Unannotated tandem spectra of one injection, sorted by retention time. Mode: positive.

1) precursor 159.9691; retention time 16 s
90.9789, 100; 113.9671, 39; 141.9570, 52; 151.9577, 41

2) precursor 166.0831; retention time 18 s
107.0502, 4; 109.0638, 6; 121.0641, 6; 135.0631, 12; 150.0912, 100
151.0484, 4; 166.0857, 28

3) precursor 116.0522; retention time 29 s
74.9875, 8; 75.0245, 100; 93.0360, 72; 94.0425, 12; 106.0435, 8
106.9391, 8; 111.0446, 24; 112.0506, 6; 113.0262, 6; 116.0520, 68

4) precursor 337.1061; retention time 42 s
152.0127, 7; 152.9428, 6; 160.0115, 5; 174.8945, 8; 211.0350, 11
220.0204, 10; 261.0461, 7; 269.8692, 7; 278.0926, 6; 279.0423, 7
280.0656, 6; 285.0648, 9; 301.0019, 6; 303.0528, 8; 307.9326, 8
311.0930, 6; 314.9924, 6; 316.8770, 6; 319.2873, 6; 321.9106, 12
328.9193, 8; 337.1023, 100

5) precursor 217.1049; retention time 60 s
107.0458, 12; 128.0320, 6; 172.9461, 5; 191.0579, 6; 217.1080, 100

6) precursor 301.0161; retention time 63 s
105.0091, 6; 105.9330, 6; 109.0255, 6; 159.0035, 6; 185.0773, 10
186.0909, 23; 186.1217, 5; 187.0885, 6; 192.9474, 7; 204.0353, 9
220.2233, 6; 221.0587, 100; 222.0614, 11; 223.0585, 32; 233.9745, 5
235.9602, 10; 238.9449, 4; 265.8694, 5; 276.8968, 5; 277.9316, 5
291.1637, 8; 301.0183, 42

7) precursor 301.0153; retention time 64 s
139.8909, 3; 157.0828, 5; 170.0728, 3; 185.0499, 4; 185.0839, 16
186.0881, 27; 187.0723, 3; 187.0893, 4; 203.0279, 6; 204.0251, 8
219.0455, 5; 221.0584, 100; 222.0556, 10; 223.0524, 23; 224.0556, 5
231.9371, 3; 245.8652, 4; 263.8766, 3; 269.1923, 4; 279.9191, 4
297.0558, 3; 301.0133, 11

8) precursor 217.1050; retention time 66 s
153.0911, 5; 158.9934, 8; 177.0082, 6; 192.9645, 6; 215.0298, 5
217.1044, 100

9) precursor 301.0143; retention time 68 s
144.0665, 7; 168.0549, 10; 184.0668, 8; 185.0808, 28; 186.0862, 38
187.0953, 19; 204.0304, 9; 205.0136, 6; 219.0371, 20; 220.0284, 6
221.0131, 6; 221.0589, 100; 222.0573, 31; 223.0303, 8; 223.0570, 16
301.0167, 16

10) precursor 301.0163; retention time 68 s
89.0600, 3; 107.0605, 5; 180.0362, 3; 185.0809, 9; 186.0900, 29
204.0325, 8; 221.0583, 100; 222.0636, 15; 223.0569, 30; 248.0134, 4
273.1505, 4; 301.0148, 23

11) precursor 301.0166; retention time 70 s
102.0865, 5; 133.0602, 5; 144.0554, 3; 154.0088, 3; 169.0650, 4
185.0798, 15; 186.0886, 29; 187.0785, 5; 204.0307, 10; 206.0266, 4
216.9437, 5; 219.0380, 9; 219.0605, 6; 221.0604, 100; 222.0542, 9
223.0593, 24; 223.1330, 5; 241.0775, 3; 301.0161, 10

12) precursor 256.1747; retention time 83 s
89.0514, 10; 116.9620, 11; 125.0412, 13; 133.0853, 42; 140.0668, 10
151.0889, 22; 160.9702, 12; 181.9923, 10; 185.9272, 33; 194.1862, 12
204.9394, 12; 209.0301, 11; 213.0437, 11; 217.0174, 16; 218.0493, 10
223.9268, 11; 225.0444, 14; 228.9409, 20; 231.9302, 10; 233.9718, 10
239.1479, 100; 251.9681, 14

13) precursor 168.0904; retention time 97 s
79.0526, 1; 103.0399, 2; 112.0463, 11; 112.1035, 1; 112.9932, 3
115.0072, 3; 121.0499, 15; 123.0541, 2; 125.0564, 1; 129.0221, 2
130.9946, 2; 133.0158, 1; 139.0680, 2; 141.0682, 7; 147.0311, 3
147.0653, 1; 148.0054, 2; 150.1031, 2; 150.1220, 6; 161.0873, 2
165.0467, 6; 168.0898, 100

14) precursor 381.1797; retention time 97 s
123.0819, 4; 129.0206, 5; 133.0161, 5; 147.0110, 4; 166.0455, 4
168.9215, 4; 174.1356, 6; 187.0581, 6; 189.0612, 6; 205.0724, 31
223.0842, 20; 224.0861, 5; 233.0701, 100; 234.0724, 14; 244.9134, 5
251.0170, 7; 251.0783, 77; 252.0885, 4; 256.9752, 5; 263.0773, 5
283.0791, 4; 335.1711, 17

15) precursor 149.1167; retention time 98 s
99.0830, 17; 104.9909, 5; 117.0923, 100; 118.0947, 7; 121.9717, 9
130.9682, 7; 131.1053, 36; 132.1085, 9; 149.1183, 82

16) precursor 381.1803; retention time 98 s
87.0734, 7; 105.0358, 9; 147.0328, 19; 148.0319, 9; 165.0412, 10
171.0973, 5; 187.0668, 5; 205.0771, 21; 206.0740, 8; 223.0857, 19
233.0687, 100; 236.9544, 5; 238.9082, 5; 248.1062, 7; 250.7310, 5
251.0824, 41; 252.0396, 6; 253.0951, 6; 290.8273, 6; 335.1601, 17
343.1482, 7; 379.0571, 5

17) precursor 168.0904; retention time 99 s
82.0197, 2; 84.9593, 2; 86.9738, 2; 103.0404, 2; 112.0449, 21
113.9720, 1; 120.9788, 3; 121.0513, 10; 129.0217, 7; 132.0479, 2
132.1099, 3; 133.0243, 3; 133.1154, 2; 139.0705, 4; 143.9845, 2
144.0071, 2; 147.0306, 3; 148.0740, 6; 149.1153, 2; 150.1203, 3
165.0425, 4; 168.0906, 100

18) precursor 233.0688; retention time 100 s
145.0218, 7; 165.0440, 12; 168.0886, 11; 192.9545, 12; 205.0809, 24
206.0721, 9; 211.0871, 12; 223.0769, 26; 223.0980, 15; 224.0904, 10
233.0694, 100

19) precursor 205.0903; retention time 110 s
128.9465, 10; 129.9504, 5; 137.0076, 7; 139.0526, 10; 139.1586, 4
145.0193, 8; 145.9318, 6; 153.0253, 7; 161.0098, 7; 161.0641, 10
175.0084, 8; 183.0820, 41; 191.0373, 8; 194.9789, 4; 205.0903, 100

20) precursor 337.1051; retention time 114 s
89.9399, 8; 116.0051, 10; 118.9641, 6; 149.0829, 9; 173.9858, 6
177.0541, 8; 179.0022, 9; 206.9961, 6; 220.0251, 13; 220.0718, 6
238.0712, 10; 243.0892, 7; 268.0941, 6; 276.9398, 11; 281.9136, 7
283.1110, 8; 284.1093, 6; 288.1669, 8; 300.2063, 13; 313.8809, 9
318.9090, 5; 337.1035, 100

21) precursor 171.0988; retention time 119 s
79.0530, 6; 97.0973, 9; 109.1063, 9; 125.1007, 5; 130.0326, 12
146.9802, 6; 150.0114, 9; 171.1015, 100

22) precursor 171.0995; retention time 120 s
84.9596, 12; 111.0801, 6; 125.0972, 14; 127.0407, 9; 150.0144, 6
152.0150, 6; 153.0929, 8; 171.0979, 100

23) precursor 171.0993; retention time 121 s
108.0896, 7; 122.0021, 7; 125.0934, 4; 130.0703, 10; 141.0577, 11
146.0481, 12; 148.0174, 10; 149.0009, 6; 150.1162, 3; 153.0933, 8
154.0913, 4; 171.1006, 100

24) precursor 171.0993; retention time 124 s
84.9580, 17; 95.0831, 8; 125.0565, 11; 139.0197, 9; 148.9897, 11
149.9854, 5; 150.0188, 7; 153.0957, 7; 171.0985, 100

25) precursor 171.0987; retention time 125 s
86.0310, 6; 98.9655, 8; 109.0966, 6; 111.0415, 4; 113.0578, 7
116.0015, 4; 127.1114, 3; 130.0067, 5; 131.9262, 3; 153.0927, 9
155.1068, 11; 171.0981, 100

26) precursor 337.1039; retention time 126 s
142.9476, 14; 147.0573, 15; 172.0067, 12; 175.0418, 9; 217.0485, 14
218.0379, 10; 221.0514, 8; 228.9271, 14; 229.9259, 8; 235.0434, 8
244.0770, 10; 253.0220, 9; 262.8604, 8; 264.9588, 15; 275.0405, 14
285.0659, 9; 295.1707, 8; 299.0813, 13; 308.9161, 10; 318.0515, 10
323.0270, 10; 337.1015, 100

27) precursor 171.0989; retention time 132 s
88.9795, 14; 132.0063, 8; 148.0140, 6; 148.0281, 8; 171.0975, 100

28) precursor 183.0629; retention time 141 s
113.9614, 8; 123.1115, 9; 124.0536, 10; 125.0504, 9; 141.9582, 13
148.9781, 14; 159.9718, 100; 160.9694, 16; 162.0075, 9; 163.9429, 8
173.0992, 31; 177.9821, 15; 183.0615, 25

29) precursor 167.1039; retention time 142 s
84.9613, 8; 111.0213, 11; 124.0858, 17; 127.0718, 7; 143.9972, 10
151.0734, 9; 152.0603, 14; 167.1051, 100

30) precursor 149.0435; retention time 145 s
104.9834, 11; 121.9662, 11; 133.0114, 43; 133.1682, 5; 134.9419, 8
139.0233, 11; 149.0469, 100

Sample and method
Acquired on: maXis 4G
Run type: blank
Project: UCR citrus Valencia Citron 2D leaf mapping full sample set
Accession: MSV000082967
